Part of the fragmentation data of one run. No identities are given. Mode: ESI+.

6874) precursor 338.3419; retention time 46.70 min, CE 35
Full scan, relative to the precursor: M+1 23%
-----
149.159,7.2
163.161,7.2
212.110,5.4
240.235,5.7
254.224,6.9
268.223,5.7
303.352,68.5
304.300,42.5
321.225,100.0
322.288,55.8
-----

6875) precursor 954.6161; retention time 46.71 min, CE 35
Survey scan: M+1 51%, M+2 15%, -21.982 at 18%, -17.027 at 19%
-----
574.907,16.5
577.485,14.9
613.606,100.0
660.441,69.2
663.554,14.2
697.367,46.3
698.694,24.5
791.927,13.6
936.001,37.4
937.978,17.6
-----

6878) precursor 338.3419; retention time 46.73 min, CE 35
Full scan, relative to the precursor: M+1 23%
-----
135.145,5.2
149.167,7.3
163.115,5.6
198.182,5.2
212.215,5.0
226.199,5.6
268.323,5.8
303.311,66.2
321.244,100.0
322.401,17.6
-----

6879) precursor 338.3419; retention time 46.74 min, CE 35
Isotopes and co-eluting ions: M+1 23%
-----
135.116,7.0
149.111,7.1
163.132,6.7
177.166,5.9
254.261,6.1
268.216,6.5
303.343,72.5
304.316,35.0
321.227,100.0
322.292,46.0
-----

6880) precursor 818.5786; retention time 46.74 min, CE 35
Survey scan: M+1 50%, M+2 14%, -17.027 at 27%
-----
335.311,10.1
445.330,11.5
547.567,13.7
621.512,14.5
639.523,100.0
757.823,8.8
783.388,12.2
787.793,12.2
800.307,25.7
801.130,10.3
-----

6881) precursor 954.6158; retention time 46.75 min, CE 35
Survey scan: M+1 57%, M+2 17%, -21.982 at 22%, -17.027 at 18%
-----
346.368,16.6
511.591,15.3
595.737,17.6
613.547,100.0
659.353,58.4
660.288,17.8
921.160,17.0
935.386,17.0
936.278,55.6
937.885,36.5
-----

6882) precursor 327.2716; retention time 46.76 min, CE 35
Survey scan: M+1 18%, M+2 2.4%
-----
129.012,3.7
143.128,3.1
155.073,2.8
199.172,3.0
213.120,5.9
227.148,4.9
249.237,8.1
281.277,4.3
291.277,4.6
309.160,100.0
-----

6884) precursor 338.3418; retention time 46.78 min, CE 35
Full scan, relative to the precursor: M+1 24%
-----
149.097,4.9
198.221,5.0
240.230,6.7
254.255,5.1
268.247,6.5
282.262,5.9
303.325,65.8
304.372,16.6
321.272,100.0
322.260,19.1
-----

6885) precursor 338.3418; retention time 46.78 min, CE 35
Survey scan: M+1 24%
-----
149.155,7.5
177.209,6.4
226.161,6.4
240.291,7.1
254.240,7.2
268.232,5.7
303.324,71.7
304.336,46.4
321.291,100.0
322.256,59.4
-----

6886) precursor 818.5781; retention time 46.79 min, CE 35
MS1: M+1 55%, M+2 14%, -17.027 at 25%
-----
264.201,9.6
341.154,9.0
501.542,9.1
614.279,8.9
621.585,17.7
639.590,100.0
758.654,14.4
787.531,10.5
799.654,12.2
801.440,24.9
-----

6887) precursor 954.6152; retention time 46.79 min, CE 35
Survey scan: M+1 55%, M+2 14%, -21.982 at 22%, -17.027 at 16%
-----
337.206,29.0
521.562,29.6
613.515,80.5
659.483,100.0
697.436,42.8
701.182,26.4
757.088,41.6
822.507,31.2
935.557,54.8
936.626,48.9
-----

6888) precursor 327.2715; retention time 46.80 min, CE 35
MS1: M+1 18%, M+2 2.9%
-----
129.073,5.4
143.134,3.3
155.022,3.3
169.170,2.3
199.081,2.3
213.064,6.3
227.191,7.2
249.213,10.5
281.314,3.8
309.170,100.0
-----

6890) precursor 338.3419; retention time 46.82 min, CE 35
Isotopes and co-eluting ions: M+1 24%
-----
149.186,6.3
226.225,5.9
240.125,5.6
254.233,7.6
268.229,6.2
282.271,5.3
303.289,65.7
304.301,17.3
321.224,100.0
322.376,21.2
-----

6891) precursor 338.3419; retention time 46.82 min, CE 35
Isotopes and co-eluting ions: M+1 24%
-----
149.122,6.3
163.120,6.0
226.255,5.2
240.251,4.9
268.258,4.8
282.291,4.8
303.305,65.8
304.323,26.8
321.216,100.0
322.291,33.1
-----

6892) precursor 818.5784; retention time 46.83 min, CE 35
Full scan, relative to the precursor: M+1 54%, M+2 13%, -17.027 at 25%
-----
335.157,49.8
337.146,11.3
421.434,10.9
475.211,19.3
621.598,18.5
639.499,100.0
761.011,11.5
769.645,13.2
782.816,34.4
800.519,25.8
-----

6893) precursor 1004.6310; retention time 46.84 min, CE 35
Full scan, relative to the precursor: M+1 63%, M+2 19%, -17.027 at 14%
-----
519.257,35.4
568.486,51.5
679.454,79.3
683.003,39.3
690.414,74.6
691.339,100.0
771.742,60.9
883.901,60.1
945.561,87.4
985.772,62.1
-----

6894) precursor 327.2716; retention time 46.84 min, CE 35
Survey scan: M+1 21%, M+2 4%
-----
143.088,3.7
155.149,2.1
184.967,2.2
199.229,2.2
213.173,7.5
227.132,5.6
249.168,6.9
281.325,3.8
291.271,4.6
309.159,100.0
-----

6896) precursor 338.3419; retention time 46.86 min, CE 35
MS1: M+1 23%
-----
149.179,6.2
163.136,6.7
212.170,6.1
240.214,8.5
254.238,8.0
268.290,6.9
303.316,74.5
304.320,14.1
321.255,100.0
322.361,21.3
-----

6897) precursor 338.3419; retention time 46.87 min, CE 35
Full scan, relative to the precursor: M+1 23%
-----
135.118,7.5
149.169,8.2
177.161,6.6
212.171,6.7
240.244,6.5
303.314,74.9
304.380,55.8
320.713,9.2
321.355,100.0
322.253,68.3
-----

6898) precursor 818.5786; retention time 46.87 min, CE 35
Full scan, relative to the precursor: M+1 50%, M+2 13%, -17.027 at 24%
-----
335.367,38.1
337.377,17.2
423.414,17.5
481.310,14.4
504.400,13.2
599.711,14.5
639.417,100.0
664.651,25.4
677.461,15.1
711.964,14.5
-----

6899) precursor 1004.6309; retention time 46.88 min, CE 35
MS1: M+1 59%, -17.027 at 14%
-----
365.383,56.7
553.089,63.8
660.408,100.0
722.928,60.2
918.813,87.0
921.269,71.3
960.462,59.8
981.148,77.5
985.815,75.4
987.099,71.9
-----

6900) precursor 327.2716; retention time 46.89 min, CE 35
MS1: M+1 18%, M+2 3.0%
-----
129.113,4.4
157.139,2.2
199.202,2.3
213.187,7.7
227.165,5.0
281.125,3.0
291.257,4.4
309.197,100.0
-----

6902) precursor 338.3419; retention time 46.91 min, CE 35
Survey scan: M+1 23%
-----
163.210,6.5
177.178,5.4
212.200,6.4
240.142,6.1
254.253,7.7
268.240,6.3
303.310,65.7
304.379,15.0
321.257,100.0
322.239,20.0
-----

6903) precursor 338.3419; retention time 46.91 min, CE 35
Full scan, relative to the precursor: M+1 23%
-----
149.176,7.1
177.192,5.1
212.244,4.4
226.196,5.5
240.250,5.5
254.287,6.2
268.221,5.4
303.311,69.9
321.275,100.0
322.301,40.8
-----

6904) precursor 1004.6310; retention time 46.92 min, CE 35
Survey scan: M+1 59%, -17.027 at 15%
-----
457.420,31.3
506.816,31.9
663.546,100.0
679.662,43.8
750.835,28.2
831.656,36.2
867.288,28.2
887.757,39.3
976.055,33.3
985.586,64.4
-----

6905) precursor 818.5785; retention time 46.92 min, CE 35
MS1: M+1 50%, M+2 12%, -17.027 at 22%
-----
337.407,21.0
593.424,12.5
621.546,46.0
639.580,100.0
671.574,15.7
693.382,13.2
718.400,25.2
755.011,15.1
799.311,19.2
800.303,31.2
-----

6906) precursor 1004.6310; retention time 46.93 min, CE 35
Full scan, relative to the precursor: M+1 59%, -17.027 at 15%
-----
402.437,66.7
639.526,45.6
663.688,48.3
700.476,76.7
727.385,49.3
879.502,42.2
915.466,100.0
920.919,76.7
985.517,38.4
987.836,51.8
-----

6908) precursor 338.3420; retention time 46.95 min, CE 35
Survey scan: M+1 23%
-----
135.079,5.4
149.191,6.6
177.152,5.5
212.209,5.5
226.210,6.3
254.228,7.5
268.314,6.6
303.299,68.8
321.273,100.0
322.266,18.6
-----

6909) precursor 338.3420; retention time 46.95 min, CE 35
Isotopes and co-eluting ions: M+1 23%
-----
135.165,5.5
212.200,4.9
226.167,6.4
240.228,5.7
254.296,5.9
268.294,5.5
303.291,69.0
304.324,33.8
321.276,100.0
322.360,39.9
-----

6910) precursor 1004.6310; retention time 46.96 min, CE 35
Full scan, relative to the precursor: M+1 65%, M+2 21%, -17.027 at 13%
-----
451.065,46.2
617.161,25.1
663.458,100.0
692.579,28.2
743.563,24.7
816.925,25.2
819.795,29.5
838.087,29.7
861.137,22.3
985.296,36.2
-----

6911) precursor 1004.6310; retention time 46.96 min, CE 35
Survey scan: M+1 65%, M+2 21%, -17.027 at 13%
-----
572.182,62.9
679.735,67.5
694.665,33.7
734.709,76.6
737.765,83.8
749.495,100.0
842.794,93.6
886.771,48.2
984.957,46.6
986.171,60.1
-----

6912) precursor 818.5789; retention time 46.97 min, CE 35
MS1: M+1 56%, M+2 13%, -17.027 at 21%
-----
335.351,18.0
375.033,11.7
525.294,12.2
537.616,14.1
603.052,16.7
639.468,100.0
660.156,11.2
787.262,11.1
800.388,30.3
802.440,10.6
-----

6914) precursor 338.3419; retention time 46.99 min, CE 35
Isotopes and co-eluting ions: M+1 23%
-----
149.170,6.9
198.249,5.3
226.259,5.5
240.236,7.6
254.273,7.2
268.282,7.4
303.330,68.4
304.302,14.0
321.279,100.0
322.302,20.9
-----

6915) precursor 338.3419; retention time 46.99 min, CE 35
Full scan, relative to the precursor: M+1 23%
-----
149.180,7.8
163.146,7.1
212.249,6.6
226.226,6.3
240.260,7.3
254.256,6.8
303.307,71.7
304.334,51.3
321.266,100.0
322.348,63.8
-----

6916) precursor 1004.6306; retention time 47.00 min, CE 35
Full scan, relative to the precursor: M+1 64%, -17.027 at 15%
-----
389.295,18.6
409.329,21.0
587.390,16.8
645.459,33.2
807.200,30.9
831.474,24.0
888.630,20.3
946.781,29.0
984.972,17.0
986.512,100.0
-----

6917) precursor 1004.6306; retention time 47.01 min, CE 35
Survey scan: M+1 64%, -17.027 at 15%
-----
663.656,100.0
664.589,50.3
699.139,91.5
787.735,55.4
817.624,68.0
833.596,70.2
860.182,80.3
950.224,60.4
978.635,49.2
986.963,66.9
-----

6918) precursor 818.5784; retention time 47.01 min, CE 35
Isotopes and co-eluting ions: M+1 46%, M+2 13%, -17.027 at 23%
-----
297.183,20.8
447.346,18.0
511.134,20.3
535.538,26.5
561.240,17.5
621.726,18.7
639.393,82.7
702.393,20.8
783.412,24.9
800.137,100.0
-----

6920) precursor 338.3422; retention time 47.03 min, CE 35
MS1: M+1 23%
-----
135.126,6.8
212.121,4.9
226.276,6.2
240.216,7.6
254.240,8.3
268.234,5.5
303.274,63.5
304.311,16.0
321.264,100.0
322.342,18.5
-----

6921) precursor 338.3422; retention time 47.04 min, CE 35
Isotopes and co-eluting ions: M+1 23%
-----
149.189,6.6
177.211,5.3
212.252,5.2
240.217,5.9
254.298,5.6
268.332,5.2
303.305,71.5
304.323,20.4
321.268,100.0
322.271,23.8
-----

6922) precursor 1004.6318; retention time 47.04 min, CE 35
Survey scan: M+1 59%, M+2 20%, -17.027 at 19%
-----
461.409,67.7
529.607,62.0
647.305,61.7
663.280,76.5
671.634,54.9
785.044,60.8
803.582,75.6
869.034,72.8
968.838,76.8
986.447,100.0
-----

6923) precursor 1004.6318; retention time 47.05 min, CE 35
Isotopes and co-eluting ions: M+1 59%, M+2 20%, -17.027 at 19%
-----
359.290,35.2
413.270,35.3
571.780,45.2
663.462,100.0
664.546,37.3
742.358,26.3
796.768,70.8
807.434,37.7
862.579,39.0
929.865,36.3
-----

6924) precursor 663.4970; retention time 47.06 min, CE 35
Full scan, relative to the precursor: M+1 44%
-----
361.303,2.4
495.342,5.1
550.664,3.5
551.281,38.9
553.485,6.0
571.414,14.7
589.410,2.7
607.248,100.0
644.963,2.4
645.582,19.6
-----

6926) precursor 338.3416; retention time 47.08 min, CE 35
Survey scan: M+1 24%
-----
135.150,6.4
149.139,6.0
226.124,5.6
240.261,8.4
254.234,8.0
268.289,6.8
282.330,6.4
303.297,70.9
321.268,100.0
322.250,19.1
-----

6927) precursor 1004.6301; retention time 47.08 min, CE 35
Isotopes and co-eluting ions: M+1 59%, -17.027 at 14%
-----
475.839,44.1
539.492,44.0
663.448,100.0
673.644,34.0
711.864,50.6
781.551,64.9
808.518,48.7
814.589,49.4
878.405,37.3
935.973,51.9
-----

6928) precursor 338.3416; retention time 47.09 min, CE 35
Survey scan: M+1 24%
-----
135.152,5.5
149.094,7.0
163.166,6.6
226.188,5.8
240.242,5.6
268.288,4.9
303.304,66.3
304.355,24.6
321.196,100.0
322.289,32.5
-----

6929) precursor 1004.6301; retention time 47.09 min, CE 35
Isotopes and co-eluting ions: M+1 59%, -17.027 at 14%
-----
359.183,8.3
361.128,12.8
645.500,10.0
663.464,100.0
692.561,8.6
707.351,8.1
752.763,8.1
807.446,25.0
832.353,7.9
888.949,12.5
-----

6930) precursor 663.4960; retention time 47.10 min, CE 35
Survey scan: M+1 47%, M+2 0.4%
-----
359.328,4.2
495.279,5.0
501.458,3.7
551.269,41.9
553.420,5.6
571.454,14.3
579.461,3.4
589.434,4.4
607.271,100.0
645.562,25.3
-----

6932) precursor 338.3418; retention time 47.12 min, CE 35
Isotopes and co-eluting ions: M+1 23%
-----
212.180,6.3
226.232,9.3
240.254,7.9
254.296,7.3
268.283,5.9
282.309,5.0
303.302,72.7
304.312,14.4
321.218,100.0
322.283,23.3
-----

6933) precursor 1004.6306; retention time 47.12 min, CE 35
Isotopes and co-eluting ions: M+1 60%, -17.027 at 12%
-----
359.303,100.0
649.207,26.2
670.306,23.7
689.364,24.2
692.408,27.5
770.810,32.5
787.533,22.8
818.912,53.9
829.802,24.8
970.676,39.3
-----

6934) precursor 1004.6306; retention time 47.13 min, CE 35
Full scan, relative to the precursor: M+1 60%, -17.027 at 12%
-----
535.489,62.0
645.587,70.7
664.493,42.3
673.778,70.5
693.979,45.5
703.277,99.6
729.507,48.8
807.101,100.0
825.166,40.4
904.856,45.1
-----

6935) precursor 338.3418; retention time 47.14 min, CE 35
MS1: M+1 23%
-----
135.163,5.7
149.169,7.0
163.181,6.5
177.201,4.7
198.158,4.9
254.196,5.6
268.282,5.6
303.335,69.0
321.229,100.0
322.348,31.6
-----

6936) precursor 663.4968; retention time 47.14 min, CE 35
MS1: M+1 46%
-----
285.255,3.9
361.315,3.9
495.329,4.6
501.456,4.6
551.122,44.8
553.528,5.9
571.416,13.9
589.479,4.5
607.219,100.0
645.435,30.2
-----

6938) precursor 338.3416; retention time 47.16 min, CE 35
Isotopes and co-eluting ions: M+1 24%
-----
149.192,6.6
163.200,5.5
226.220,5.9
240.184,6.6
254.215,6.7
268.248,6.5
303.312,70.7
304.295,16.3
321.233,100.0
322.313,19.3
-----

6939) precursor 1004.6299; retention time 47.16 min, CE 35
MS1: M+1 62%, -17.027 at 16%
-----
358.934,18.6
391.451,15.6
551.499,14.7
663.472,100.0
692.706,15.0
832.330,18.6
875.731,34.0
915.539,17.4
957.383,17.5
985.427,48.7
-----

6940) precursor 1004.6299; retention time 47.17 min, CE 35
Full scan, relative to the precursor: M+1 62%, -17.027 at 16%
-----
407.470,57.4
467.791,40.8
498.800,38.8
540.149,51.6
659.393,44.9
662.796,100.0
663.665,82.3
807.239,55.4
819.418,50.1
986.660,91.7
-----

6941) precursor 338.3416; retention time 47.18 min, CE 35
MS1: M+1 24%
-----
149.178,6.8
163.176,6.0
198.202,5.1
226.245,5.3
240.159,5.5
254.249,6.3
303.295,66.7
304.335,33.7
321.266,100.0
322.267,43.2
-----

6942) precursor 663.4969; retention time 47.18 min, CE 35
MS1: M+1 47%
-----
283.262,2.7
359.284,3.3
495.275,5.3
501.457,3.4
551.202,41.6
553.514,8.2
571.449,17.2
589.539,4.6
607.220,100.0
645.443,26.7
-----

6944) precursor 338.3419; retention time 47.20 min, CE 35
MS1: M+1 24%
-----
212.174,4.4
226.166,6.8
240.232,6.3
254.275,7.7
268.292,6.1
282.255,5.6
303.293,69.7
304.362,14.3
321.272,100.0
322.393,18.5
-----

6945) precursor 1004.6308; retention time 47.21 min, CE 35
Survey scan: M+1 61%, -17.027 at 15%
-----
315.244,71.0
359.132,50.7
430.212,42.0
546.288,50.7
553.524,70.0
709.346,59.1
783.660,47.5
958.242,100.0
984.505,49.4
986.670,99.4
-----

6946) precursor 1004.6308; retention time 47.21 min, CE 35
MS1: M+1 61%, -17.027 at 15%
-----
359.320,56.8
494.512,68.1
663.542,100.0
664.302,78.1
807.439,90.6
931.474,82.3
959.848,65.2
964.130,44.9
986.763,88.0
987.909,46.7
-----

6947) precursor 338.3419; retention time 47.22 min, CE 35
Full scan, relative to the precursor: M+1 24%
-----
163.154,6.9
212.223,5.5
226.193,5.9
240.181,5.5
254.271,7.6
268.273,6.1
303.334,69.1
304.314,44.2
321.228,100.0
322.281,57.3
-----

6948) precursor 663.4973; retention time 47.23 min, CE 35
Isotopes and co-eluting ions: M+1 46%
-----
285.306,3.7
359.258,3.5
361.342,4.1
495.229,4.4
551.178,45.0
553.427,7.6
571.454,15.3
589.449,3.8
607.228,100.0
645.428,26.7
-----

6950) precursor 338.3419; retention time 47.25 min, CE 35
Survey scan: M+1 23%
-----
135.140,5.5
149.132,5.7
163.182,6.0
198.204,5.9
226.185,6.1
254.261,6.4
303.280,65.3
304.314,16.1
321.250,100.0
322.386,20.8
-----

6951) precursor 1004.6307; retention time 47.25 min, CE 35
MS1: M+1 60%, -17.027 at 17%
-----
289.223,24.9
360.943,37.3
636.178,28.8
663.558,52.1
668.770,26.0
705.150,22.6
723.386,34.8
853.884,39.1
985.487,100.0
986.699,99.6
-----

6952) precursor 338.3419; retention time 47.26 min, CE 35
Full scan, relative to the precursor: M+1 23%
-----
135.137,6.0
149.191,7.7
163.188,6.2
212.172,6.7
254.276,6.4
268.280,7.1
303.361,73.4
304.333,34.2
321.233,100.0
322.337,47.0
-----

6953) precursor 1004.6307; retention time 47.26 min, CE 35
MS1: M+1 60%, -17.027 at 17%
-----
359.250,23.9
553.090,20.4
571.409,41.6
663.216,100.0
664.494,22.1
699.669,48.5
869.819,20.8
924.127,26.0
968.998,60.3
986.691,31.3
-----

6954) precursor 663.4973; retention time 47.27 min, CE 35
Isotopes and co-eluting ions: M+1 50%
-----
285.347,4.4
359.282,3.6
361.232,3.4
495.162,6.7
551.214,46.1
553.419,6.8
571.433,19.2
589.562,5.7
607.244,100.0
645.464,28.9
-----

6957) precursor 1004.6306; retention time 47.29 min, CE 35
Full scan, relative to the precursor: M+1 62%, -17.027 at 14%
-----
379.374,23.5
385.258,54.3
487.597,33.6
663.479,100.0
708.067,25.2
789.312,63.6
825.392,45.6
922.381,47.7
985.025,21.1
985.800,28.9
-----

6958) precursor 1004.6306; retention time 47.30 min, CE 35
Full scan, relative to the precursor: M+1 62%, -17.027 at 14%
-----
357.225,47.6
361.344,68.2
683.456,48.0
701.662,37.8
745.046,83.2
771.022,65.8
823.185,63.1
869.898,100.0
931.439,36.0
986.445,72.4
-----

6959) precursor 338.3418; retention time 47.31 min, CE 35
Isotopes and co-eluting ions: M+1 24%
-----
149.189,6.8
177.207,4.6
198.127,4.6
240.212,5.9
254.258,6.0
268.271,5.2
303.273,64.6
304.347,23.0
321.281,100.0
322.279,24.3
-----

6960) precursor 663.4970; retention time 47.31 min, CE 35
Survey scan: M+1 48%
-----
285.233,4.4
361.282,4.1
495.180,3.8
551.237,36.5
553.517,8.0
571.508,18.4
589.515,4.2
607.321,100.0
645.003,3.9
645.613,27.4
-----

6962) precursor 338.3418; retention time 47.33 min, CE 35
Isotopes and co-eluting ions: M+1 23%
-----
163.197,6.9
226.188,6.7
240.246,7.8
254.228,8.3
268.241,6.2
282.287,6.0
303.331,77.4
304.307,14.9
321.227,100.0
322.266,21.9
-----

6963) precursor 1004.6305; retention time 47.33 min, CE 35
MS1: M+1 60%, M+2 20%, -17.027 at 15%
-----
571.499,22.5
601.751,19.0
643.210,27.5
647.423,22.7
663.443,100.0
789.071,20.5
803.478,21.4
919.610,33.4
920.847,48.2
985.804,47.4
-----

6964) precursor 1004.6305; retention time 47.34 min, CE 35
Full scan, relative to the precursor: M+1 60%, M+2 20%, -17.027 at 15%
-----
446.231,14.9
496.373,12.8
663.375,100.0
702.829,32.0
749.188,17.8
789.592,17.5
844.515,49.2
875.436,14.4
901.823,13.4
917.732,12.8
-----

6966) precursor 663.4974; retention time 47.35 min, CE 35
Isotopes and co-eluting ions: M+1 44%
-----
285.324,4.3
359.273,4.7
361.251,4.5
495.261,6.6
551.209,41.6
553.556,8.2
571.459,18.5
589.502,4.3
607.213,100.0
645.494,28.1
-----

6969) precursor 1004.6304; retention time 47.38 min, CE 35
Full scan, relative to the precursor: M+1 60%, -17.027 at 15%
-----
588.305,31.6
611.425,41.1
663.475,100.0
771.296,31.2
781.535,35.9
841.001,62.7
915.734,46.1
919.201,37.1
927.452,44.2
985.709,38.6
-----

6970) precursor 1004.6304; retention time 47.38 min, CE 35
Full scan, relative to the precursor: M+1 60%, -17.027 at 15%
-----
360.696,33.0
361.447,36.6
561.920,87.4
646.316,63.3
663.887,76.4
664.574,100.0
801.766,36.7
914.772,49.0
946.701,45.8
984.541,56.0
-----

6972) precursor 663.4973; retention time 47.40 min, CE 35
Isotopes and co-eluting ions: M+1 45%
-----
359.333,4.3
361.358,4.3
495.234,4.5
501.349,7.0
551.161,43.0
553.475,6.3
571.380,17.9
589.405,5.2
607.245,100.0
645.529,31.9
-----

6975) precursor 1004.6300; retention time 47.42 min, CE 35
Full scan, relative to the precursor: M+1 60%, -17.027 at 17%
-----
430.758,62.8
449.440,44.1
663.207,92.8
666.535,76.4
675.229,49.8
807.111,47.1
919.370,71.6
932.412,67.2
982.656,89.6
986.870,100.0
-----

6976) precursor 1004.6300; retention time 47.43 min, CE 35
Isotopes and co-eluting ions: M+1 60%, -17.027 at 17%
-----
361.153,28.9
501.405,24.1
730.502,26.4
819.833,24.3
824.463,28.5
879.404,23.4
887.783,100.0
945.830,29.3
947.965,23.8
978.150,29.9
-----

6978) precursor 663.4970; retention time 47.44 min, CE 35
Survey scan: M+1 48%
-----
359.341,3.5
361.406,3.8
495.290,4.5
501.358,9.7
551.230,39.5
553.472,6.0
571.420,17.7
589.606,4.5
607.244,100.0
645.616,24.6
-----

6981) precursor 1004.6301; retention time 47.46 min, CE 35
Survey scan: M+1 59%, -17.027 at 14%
-----
359.431,20.7
399.685,17.3
409.257,32.1
657.664,16.8
663.376,100.0
683.643,30.2
721.898,18.4
830.484,22.1
876.716,43.9
967.303,18.7
-----

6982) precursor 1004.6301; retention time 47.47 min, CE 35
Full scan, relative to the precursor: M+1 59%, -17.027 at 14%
-----
389.200,81.0
465.204,81.1
495.472,76.4
594.331,87.5
825.157,58.4
857.453,68.0
928.898,94.0
969.303,100.0
984.823,96.4
987.082,92.6
-----

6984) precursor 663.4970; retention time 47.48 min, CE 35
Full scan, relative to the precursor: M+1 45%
-----
285.238,4.1
361.317,3.9
495.392,4.6
501.396,8.7
551.253,40.5
553.452,5.7
571.526,14.4
589.617,3.0
607.217,100.0
645.417,28.3
-----

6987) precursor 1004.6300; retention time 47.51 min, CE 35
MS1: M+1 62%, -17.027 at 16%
-----
547.720,17.7
555.338,22.1
663.366,100.0
666.261,38.7
707.796,29.7
825.263,38.8
841.375,15.5
900.562,13.6
902.768,17.4
971.793,39.4
-----

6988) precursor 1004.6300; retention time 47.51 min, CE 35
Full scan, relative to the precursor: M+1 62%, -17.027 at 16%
-----
342.057,43.9
359.389,40.7
361.288,53.9
663.372,100.0
664.457,50.8
807.777,42.1
834.427,52.3
879.221,45.5
923.385,55.1
924.239,59.6
-----

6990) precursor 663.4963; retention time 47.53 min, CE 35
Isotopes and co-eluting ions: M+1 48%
-----
361.349,4.4
495.319,4.6
501.342,8.7
551.212,41.5
553.536,6.6
571.419,13.8
579.367,3.2
589.590,4.5
607.278,100.0
645.587,25.8
-----

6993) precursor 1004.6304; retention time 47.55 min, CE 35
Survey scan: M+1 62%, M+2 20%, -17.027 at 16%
-----
357.194,57.2
495.331,50.7
521.541,100.0
571.393,44.7
607.211,45.5
694.041,71.3
747.959,48.7
760.182,67.6
769.638,70.2
973.758,45.4
-----

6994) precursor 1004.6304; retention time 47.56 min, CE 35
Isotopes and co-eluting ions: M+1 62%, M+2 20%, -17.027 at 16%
-----
504.718,64.1
521.331,52.2
524.347,60.1
609.608,61.7
747.563,48.8
830.978,91.6
831.669,75.8
919.744,49.7
924.337,100.0
954.205,73.9
-----

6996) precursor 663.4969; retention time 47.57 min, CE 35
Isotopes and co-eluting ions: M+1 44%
-----
359.244,4.0
361.189,2.6
495.277,3.8
501.450,5.5
551.316,35.9
553.310,5.1
571.495,15.5
589.541,3.0
607.234,100.0
645.469,23.3
-----

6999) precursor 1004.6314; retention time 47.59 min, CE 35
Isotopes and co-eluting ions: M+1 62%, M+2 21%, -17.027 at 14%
-----
299.014,20.3
328.988,14.2
413.208,14.0
633.655,12.6
663.707,100.0
676.619,22.0
695.472,25.1
789.347,19.2
875.713,18.0
986.670,74.2
-----

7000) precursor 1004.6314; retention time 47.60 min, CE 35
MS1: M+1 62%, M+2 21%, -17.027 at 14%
-----
361.266,18.2
485.318,17.8
553.598,18.9
663.369,100.0
664.336,35.8
751.622,17.2
753.385,23.4
807.381,57.0
901.650,16.7
920.504,24.7
-----

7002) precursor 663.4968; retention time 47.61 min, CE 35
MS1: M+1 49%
-----
267.261,2.4
359.380,3.1
361.294,2.9
495.152,4.9
551.127,40.2
553.442,5.0
571.541,11.7
589.328,3.7
607.220,100.0
645.442,18.8
-----

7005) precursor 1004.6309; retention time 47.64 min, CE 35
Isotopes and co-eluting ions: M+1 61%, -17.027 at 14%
-----
512.388,21.1
659.439,10.7
663.524,51.3
693.769,50.0
752.308,24.8
758.653,21.5
767.238,22.8
841.799,29.4
867.532,32.4
985.601,100.0
-----

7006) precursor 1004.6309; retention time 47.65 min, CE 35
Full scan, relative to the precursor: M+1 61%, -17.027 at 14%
-----
359.304,41.0
537.554,47.6
683.553,44.5
711.995,42.3
716.319,46.3
857.570,40.9
880.192,72.9
915.716,68.8
920.523,100.0
936.677,42.8
-----

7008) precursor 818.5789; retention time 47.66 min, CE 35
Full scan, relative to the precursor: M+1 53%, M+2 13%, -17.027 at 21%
-----
515.415,19.6
621.568,15.6
639.155,21.3
659.253,20.1
677.499,15.3
769.757,14.7
783.269,26.2
799.854,30.2
800.584,100.0
801.373,13.7
-----

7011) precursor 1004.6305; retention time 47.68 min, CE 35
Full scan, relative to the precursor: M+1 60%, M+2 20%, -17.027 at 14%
-----
539.422,79.9
633.343,60.8
713.961,65.4
747.517,58.0
829.644,58.9
842.196,74.1
847.481,79.0
861.003,69.1
885.681,91.4
919.520,100.0
-----

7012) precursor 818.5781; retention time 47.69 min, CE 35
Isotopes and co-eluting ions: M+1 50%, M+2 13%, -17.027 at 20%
-----
335.163,31.7
336.818,10.5
492.421,7.1
529.291,7.5
565.442,9.4
621.419,17.4
639.428,100.0
733.913,7.1
799.379,18.9
800.235,9.9
-----

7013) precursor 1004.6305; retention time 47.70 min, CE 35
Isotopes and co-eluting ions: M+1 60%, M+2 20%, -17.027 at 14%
-----
364.140,30.5
526.879,41.3
629.504,31.5
659.086,46.8
816.855,56.7
835.252,48.7
877.482,65.8
901.967,38.9
949.690,89.9
969.203,100.0
-----

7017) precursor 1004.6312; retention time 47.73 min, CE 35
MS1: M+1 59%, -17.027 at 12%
-----
375.383,63.6
530.539,69.1
673.038,44.3
679.107,44.2
694.441,100.0
825.269,74.3
841.636,46.0
919.718,50.7
934.386,70.2
968.478,64.4
-----

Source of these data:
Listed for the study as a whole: Physcomitrium patens, blank sample
MS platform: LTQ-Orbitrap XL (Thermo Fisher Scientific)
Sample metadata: strain: Gransden; treatment: 18O treatment; organism: Physcomitrium patens; tissue: gametophore
Data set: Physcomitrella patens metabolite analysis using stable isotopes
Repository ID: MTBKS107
